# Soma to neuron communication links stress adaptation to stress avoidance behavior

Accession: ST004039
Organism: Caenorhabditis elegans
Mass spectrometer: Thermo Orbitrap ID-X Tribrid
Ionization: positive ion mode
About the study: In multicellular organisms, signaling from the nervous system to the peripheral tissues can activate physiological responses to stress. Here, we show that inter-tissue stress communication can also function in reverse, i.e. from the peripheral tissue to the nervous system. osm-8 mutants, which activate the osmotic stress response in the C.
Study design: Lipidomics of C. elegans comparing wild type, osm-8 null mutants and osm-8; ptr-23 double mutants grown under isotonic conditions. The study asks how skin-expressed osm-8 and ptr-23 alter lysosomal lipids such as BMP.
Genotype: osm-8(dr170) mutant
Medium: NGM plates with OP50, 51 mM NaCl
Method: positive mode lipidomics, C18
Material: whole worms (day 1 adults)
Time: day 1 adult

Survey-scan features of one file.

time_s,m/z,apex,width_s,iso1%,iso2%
278,869.5732,1.1e5,21,-,-
278,308.2068,1.1e5,62,-,-
278,1222.2575,9.9e4,17,109,-
278,472.2904,9.3e4,21,-,-
279,474.3138,7.8e5,8,34,-
279,385.2375,3.5e5,8,-,-
279,561.4182,3.1e5,6,-,-
279,367.2267,2.4e5,8,-,-
279,532.3664,2.3e5,6,-,-
279,491.3403,2.0e5,9,-,-
279,814.8391,1.2e5,14,-,-
279,458.3265,1.1e5,6,-,-
279,486.4518,9.6e4,30,-,-
281,902.3946,9.3e5,8,56,21
281,519.3711,6.8e5,6,33,-
281,395.3884,2.7e5,53,-,-
281,460.2694,1.8e5,38,-,-
281,528.4048,1.8e5,8,-,-
281,324.2018,9.7e4,20,-,-
282,852.5384,4.9e5,9,-,-
282,885.3672,2.8e5,6,69,-
282,930.4257,2.2e5,6,-,-
282,628.1948,1.7e5,6,-,-
284,504.3531,1.1e5,103,-,-
285,673.4358,2.7e5,8,-,-
285,526.4461,2.0e5,8,-,-
285,634.4073,1.8e5,6,-,-
285,815.1739,1.4e5,14,-,-
285,386.2174,1.1e5,269,-,-
285,400.2331,1.0e5,52,-,-
285,355.2844,9.9e4,29,-,-
287,673.1014,5.5e5,8,-,-
287,818.5329,4.4e5,12,57,-
287,457.2868,3.5e5,6,-,-
287,1010.1513,1.8e5,15,-,-
287,673.7698,1.6e5,11,-,-
287,756.5178,1.6e5,35,-,-
287,1269.8131,1.2e5,6,-,-
287,532.3116,1.1e5,319,-,-
287,440.4463,1.0e5,33,-,-
287,768.5176,9.5e4,17,-,-
288,616.0502,8.2e5,8,109,-
288,780.5174,3.2e5,12,44,-
288,846.8767,1.8e5,6,-,-
288,758.7914,1.3e5,6,119,-
288,781.8349,1.2e5,17,140,-
288,396.3916,1.1e5,21,-,-
288,806.5539,1.1e5,9,-,-
290,816.5751,6.1e5,21,48,16
290,676.9337,4.2e5,8,89,-
290,1352.8603,2.6e5,8,77,-
290,1137.1819,1.9e5,12,108,-
290,383.2044,1.6e5,26,-,-
290,804.5447,1.5e5,20,-,-
290,433.3356,1.4e5,40,-,-
290,1172.7510,1.4e5,17,-,-
290,934.5624,1.3e5,8,-,-
290,320.1704,1.2e5,327,-,-
290,840.5156,1.2e5,9,-,-
290,524.3066,1.1e5,24,-,-
290,379.1728,9.7e4,9,-,-
290,566.3171,9.4e4,33,-,-
290,438.2334,9.3e4,76,-,-
291,798.5284,3.9e5,15,60,-
291,708.9533,3.5e5,8,104,-
291,450.2698,2.9e5,117,-,-
291,283.1151,2.3e5,14,-,-
291,323.1465,2.3e5,30,-,-
291,499.2515,2.1e5,9,-,-
291,425.2147,2.1e5,14,-,-
291,471.2201,2.0e5,11,-,-
291,427.2301,1.8e5,12,-,-
291,550.3222,1.7e5,24,-,-
291,387.1993,1.6e5,17,-,-
291,457.2412,1.6e5,15,-,-
291,313.1629,1.5e5,33,-,-
291,325.1623,1.5e5,38,-,-
291,437.2868,1.5e5,11,-,-
291,844.5712,1.5e5,27,48,-
291,431.1888,1.4e5,11,-,-
291,279.1202,1.3e5,44,-,-
291,423.1990,1.2e5,17,-,-
291,473.2358,1.2e5,9,-,-
291,385.2218,1.2e5,167,-,-
291,810.4915,1.2e5,6,-,-
291,557.2934,1.1e5,44,-,-
291,409.2194,1.1e5,9,-,-
291,469.2409,1.1e5,11,-,-
291,517.2622,1.1e5,14,-,-
291,489.2309,1.1e5,14,-,-
291,511.2514,1.0e5,6,-,-
291,419.2389,1.0e5,17,-,-
291,281.0996,9.4e4,14,-,-
293,1183.7131,6.5e5,8,78,55
293,592.3599,6.3e5,6,89,-
293,380.2279,5.7e5,236,-,-
293,392.2280,5.2e5,263,-,-
293,385.1834,4.6e5,11,-,-
293,449.3376,4.4e5,11,34,-
293,341.1571,4.0e5,11,-,-
293,295.1152,3.3e5,11,-,-
293,339.1415,3.2e5,11,-,-
293,329.1570,3.1e5,17,-,-
293,399.1990,2.9e5,9,-,-
293,455.2252,2.7e5,9,-,-
293,357.1521,2.7e5,9,-,-
293,345.1520,2.6e5,9,-,-
293,381.1885,2.6e5,15,-,-
293,397.1834,2.6e5,12,-,-
293,353.1571,2.6e5,11,-,-
293,441.2095,2.6e5,11,-,-
293,415.1940,2.4e5,9,-,-
293,454.2647,2.4e5,30,-,-
293,383.1677,2.3e5,15,-,-
293,810.5279,2.3e5,59,47,-
293,367.1728,2.3e5,14,-,-
293,297.1307,2.1e5,12,-,-
293,498.4518,2.1e5,6,-,-
293,355.1729,2.1e5,11,-,-
293,459.2203,2.1e5,11,-,-
293,822.5272,2.1e5,14,-,-
293,443.2252,2.0e5,14,-,-
293,433.2545,2.0e5,9,-,-
293,327.1414,1.9e5,26,-,-
293,309.1308,1.9e5,20,-,-
293,310.2354,1.7e5,6,-,-
293,369.1521,1.7e5,12,-,-
293,439.2301,1.7e5,17,-,-
293,401.1783,1.7e5,9,-,-
293,337.1623,1.7e5,12,-,-
293,343.1730,1.6e5,21,-,-
293,430.2435,1.6e5,271,-,-
293,483.2562,1.6e5,29,-,-
293,419.1888,1.5e5,14,-,-
293,395.1676,1.4e5,11,-,-
293,395.2042,1.4e5,8,-,-
293,411.1991,1.4e5,18,-,-
293,345.1909,1.4e5,271,-,-
293,442.2648,1.4e5,27,-,-
293,457.2045,1.3e5,18,-,-
293,371.1680,1.3e5,9,-,-
293,858.5495,1.3e5,8,-,-
293,451.2648,1.3e5,8,-,-
293,529.2623,1.3e5,6,-,-
293,260.1493,1.2e5,307,-,-
293,464.2491,1.2e5,135,-,-
293,453.2096,1.2e5,21,-,-
293,325.1259,1.2e5,8,-,-
293,441.2466,1.2e5,53,-,-
293,452.2854,1.2e5,30,-,-
293,869.5734,1.2e5,8,-,-
293,357.1908,1.1e5,421,-,-
293,515.2465,1.1e5,12,-,-
293,762.5286,1.1e5,12,-,-
293,401.2158,1.1e5,65,-,-
293,513.2672,1.1e5,32,-,-
293,437.2146,1.1e5,11,-,-
293,477.2307,1.1e5,9,-,-
293,467.2603,1.1e5,15,-,-
293,1171.7483,1.0e5,9,124,-
293,417.2596,1.0e5,24,-,-
293,498.2910,1.0e5,18,-,-
293,262.1650,1.0e5,90,-,-
293,533.2572,9.8e4,8,-,-
293,432.2228,9.7e4,321,-,-
293,389.2286,9.7e4,15,-,-
293,512.3066,9.6e4,18,-,-
293,365.1937,9.6e4,11,-,-
293,339.1795,9.6e4,38,-,-
293,510.4882,9.6e4,27,-,-
293,461.2859,9.5e4,20,-,-
294,521.2908,7.5e5,8,32,70
294,432.3320,4.5e5,56,-,-
294,311.1464,1.8e5,146,-,-
294,369.1885,1.8e5,59,-,-
294,417.2901,1.7e5,9,-,-
294,352.1967,1.7e5,184,-,-
294,267.1200,1.5e5,50,-,-
294,862.5590,1.5e5,26,-,-
294,421.2627,1.3e5,304,-,-
294,496.3118,1.2e5,105,-,-
294,485.3137,1.2e5,8,-,-
294,426.2334,1.1e5,11,-,-
294,414.2486,1.1e5,249,-,-
294,508.3482,9.9e4,26,-,-
294,860.5652,9.9e4,12,-,-
296,279.3047,8.8e5,9,21,-
296,357.3364,8.6e5,9,-,-
296,339.3258,5.0e5,6,-,-
296,297.3153,3.9e5,6,-,-
296,413.3051,3.3e5,8,-,-
296,769.5951,1.7e5,6,-,-
296,324.3262,1.5e5,8,-,-
297,295.2996,8.0e5,9,26,-
297,400.3785,3.2e5,8,-,-
297,1087.1743,2.0e5,12,95,-
297,377.3028,1.3e5,6,-,-
299,360.2322,5.2e5,6,-,-
299,355.3208,3.7e5,6,-,-
299,766.5015,1.3e5,11,-,-
300,284.2948,7.8e5,8,-,-
300,366.3731,3.3e5,6,-,-
300,775.5316,1.2e5,18,-,-
300,744.5176,1.1e5,18,-,-
302,412.4150,5.8e5,8,-,-
302,758.4972,1.2e5,32,-,-
302,845.5515,1.1e5,32,-,-
304,458.3265,4.0e5,8,-,-
304,788.5438,3.2e5,26,49,-
304,790.5233,1.4e5,12,-,-
305,529.3444,3.0e5,8,-,-
305,770.5330,2.3e5,11,-,-
305,870.5854,1.4e5,46,58,-
305,464.3217,1.3e5,312,-,-
305,574.4029,1.2e5,6,-,-
307,482.3604,3.1e5,6,-,-
307,460.3634,1.1e5,74,-,-
308,806.5337,2.9e5,8,65,-
308,327.2166,1.0e5,389,-,-
308,820.5708,1.0e5,15,-,-
308,768.5171,9.4e4,20,-,-
310,824.5440,4.8e5,11,46,-
311,744.4324,9.4e5,9,55,16
311,716.4011,8.6e5,9,42,10
311,776.5441,3.0e5,15,42,-
311,618.1591,2.2e5,12,-,-
311,844.5486,1.6e5,35,-,-
311,786.4788,1.3e5,8,-,-
311,858.5852,9.4e4,11,-,-
313,377.2663,3.7e5,8,-,-
313,575.6216,3.5e5,9,-,-
313,757.4274,3.4e5,9,51,-
313,575.3708,2.4e5,11,46,-
313,823.2074,2.4e5,18,167,-
313,617.9081,2.3e5,15,-,-
313,868.5696,1.9e5,59,-,-
313,617.6574,1.5e5,23,-,-
313,1234.3079,1.5e5,17,133,-
313,721.3567,1.4e5,8,-,-
313,909.5665,1.0e5,21,94,-
314,766.8251,5.0e5,9,133,-
314,400.3422,4.1e5,9,-,-
314,1149.7343,4.1e5,9,141,-
314,512.3948,3.5e5,6,-,-
314,860.5433,1.2e5,9,-,-
314,490.2647,9.9e4,485,-,-
314,442.3892,9.6e4,9,-,-
314,768.1633,9.4e4,6,-,-
316,796.5488,3.1e5,41,56,-
317,758.5330,2.2e5,8,51,-
317,784.5128,1.1e5,11,-,-
319,866.5542,2.9e5,11,-,-
320,368.4252,1.5e5,17,-,-
320,773.5161,1.4e5,11,-,-
320,474.3789,9.6e4,21,-,-
322,280.1625,3.1e5,68,-,-
322,464.3734,2.6e5,47,-,-
322,425.3052,1.8e5,8,-,-
323,818.5242,2.9e5,9,91,-
323,820.0249,1.3e5,11,-,-
325,392.2644,4.2e5,297,-,-
325,348.2381,3.5e5,301,-,-
325,782.5329,2.4e5,12,39,-
325,767.8283,2.4e5,8,-,-
325,826.5600,1.9e5,15,47,-
325,309.2060,1.1e5,408,-,-
325,446.2385,9.8e4,43,-,-
326,767.4935,3.6e5,8,-,-
326,794.5331,2.2e5,15,42,-
326,746.4972,1.8e5,9,-,-
326,575.8724,1.7e5,8,-,-
326,450.3578,1.7e5,49,-,-
326,450.3416,9.5e4,12,-,-
328,710.4430,6.0e5,6,115,-
328,1065.1608,5.3e5,9,146,-
328,588.4471,3.4e5,9,40,-
328,492.4048,3.2e5,43,33,-
328,830.5908,2.3e5,12,64,-
328,533.0841,2.2e5,6,-,-
328,803.5428,2.1e5,14,-,-
328,429.2399,1.9e5,24,-,-
328,533.3343,1.8e5,8,-,-
328,261.1486,1.7e5,56,-,-
328,465.3769,1.0e5,33,-,-
329,838.5592,9.1e5,9,45,-
329,402.3578,8.0e5,8,23,-
329,798.5067,2.9e5,6,68,-
329,616.4784,2.0e5,8,-,-
329,593.4024,1.7e5,8,-,-
329,860.5422,1.1e5,11,65,-
331,820.5489,7.8e5,12,52,-
331,772.5125,3.4e5,8,36,-
331,846.5857,2.6e5,15,52,-
331,800.5795,9.7e4,9,-,-
332,756.5033,2.4e5,8,58,-
335,832.5123,7.8e5,6,52,-
335,876.2275,9.9e4,18,-,-
337,393.2977,8.1e5,9,30,-
337,786.5647,3.4e5,11,52,-
337,388.3422,2.8e5,9,-,-
337,458.4205,2.0e5,9,-,-
337,1228.7635,1.2e5,6,-,-
337,430.3891,1.0e5,6,-,-
338,259.1904,5.1e5,9,-,-
338,370.3316,3.6e5,8,-,-
338,818.5233,2.9e5,9,128,-
338,424.2542,1.8e5,166,-,-
338,414.3579,1.3e5,14,-,-
340,850.5398,1.5e5,6,105,-
340,702.2137,1.2e5,11,-,-
342,733.9496,4.3e5,9,88,-
342,1466.8914,1.6e5,9,95,-
342,390.2851,1.4e5,201,-,-
342,343.2745,9.4e4,8,-,-
345,784.5489,7.4e5,11,50,-
345,774.5069,5.0e5,11,41,-
345,524.3712,4.7e5,8,-,-
345,842.5901,1.3e5,12,-,-
345,796.5126,1.3e5,24,-,-
345,806.5325,1.1e5,6,-,-
345,415.3570,1.1e5,8,-,-
345,409.2631,1.1e5,79,-,-
345,756.5174,1.0e5,8,-,-
346,780.5177,1.7e5,9,-,-
346,778.5021,1.4e5,8,-,-
346,575.3050,1.2e5,6,-,-
346,269.1383,1.1e5,29,-,-
348,338.3419,4.7e5,11,26,-
348,354.3732,3.0e5,6,-,-
348,840.5753,3.0e5,14,43,-
348,492.3163,1.5e5,249,-,-
348,818.5344,1.1e5,6,-,-
348,824.5796,9.3e4,12,-,-
349,679.5621,5.9e5,8,-,-
349,828.5754,5.1e5,9,45,-
349,584.4522,1.7e5,6,-,-
351,560.4231,6.3e5,9,42,-
351,518.3763,6.3e5,9,30,-
351,808.5490,2.9e5,11,45,-
351,760.5126,2.1e5,9,-,-
351,531.3715,2.0e5,8,-,-
351,495.3006,1.1e5,8,-,-
352,426.4307,3.4e5,6,-,-
352,574.4390,2.5e5,8,-,-
352,490.3456,2.0e5,6,-,-
352,315.1803,1.2e5,418,-,-
355,804.5751,3.3e5,18,46,-
355,430.4254,3.0e5,8,-,-
355,808.5124,2.5e5,8,-,-
355,407.3496,2.0e5,6,-,-
355,688.7026,1.4e5,12,-,-
355,790.5595,1.4e5,23,-,-
355,1376.3989,1.0e5,15,-,-
357,917.6000,1.6e5,15,123,-
357,688.9534,1.2e5,20,-,-
357,846.5640,1.1e5,36,-,-
358,812.5228,6.7e5,8,52,23
358,800.5796,3.2e5,12,47,-
358,1291.8254,2.9e5,9,79,-
358,861.2180,2.7e5,8,157,-
358,646.4162,2.3e5,14,-,-
358,576.4183,2.0e5,6,-,-
358,862.2207,1.8e5,12,103,-
358,646.6669,1.8e5,23,-,-
358,534.3718,1.5e5,6,-,-
358,407.2473,1.4e5,166,-,-
358,646.1653,1.1e5,20,-,-
360,489.3131,2.4e5,6,-,-
361,804.4692,3.5e5,6,36,46
361,488.3218,1.5e5,248,-,-
363,829.5786,2.0e5,9,-,-
363,788.5804,2.0e5,11,55,-
363,405.2678,1.4e5,149,-,-
363,427.2515,1.2e5,8,-,-
364,476.3297,5.2e5,8,39,-
364,504.3610,4.5e5,8,-,-
364,546.4078,3.6e5,8,45,-
364,459.3024,3.2e5,8,-,-
364,785.5520,2.4e5,18,-,-
364,772.5487,2.3e5,27,36,-
364,517.3561,1.3e5,6,-,-
364,776.5440,9.3e4,12,-,-
366,822.5045,4.2e5,8,51,-
366,834.5280,1.9e5,8,-,-
366,786.5290,1.2e5,17,-,-
367,824.5438,2.5e5,9,38,-
367,426.3943,1.1e5,8,-,-
367,472.3269,1.0e5,257,-,-
367,546.3638,9.8e4,78,-,-
369,798.5643,8.7e5,11,55,-
370,269.1383,1.1e5,20,-,-
372,408.2592,5.2e5,304,-,-
372,750.5067,4.7e5,12,44,-
372,306.1912,3.9e5,303,-,-
372,861.8864,3.6e5,9,-,-
372,478.3011,2.9e5,242,-,-
372,862.2208,2.4e5,6,-,-
372,538.3223,1.2e5,103,-,-
372,452.2854,1.0e5,70,-,-
372,532.3480,9.5e4,225,-,-
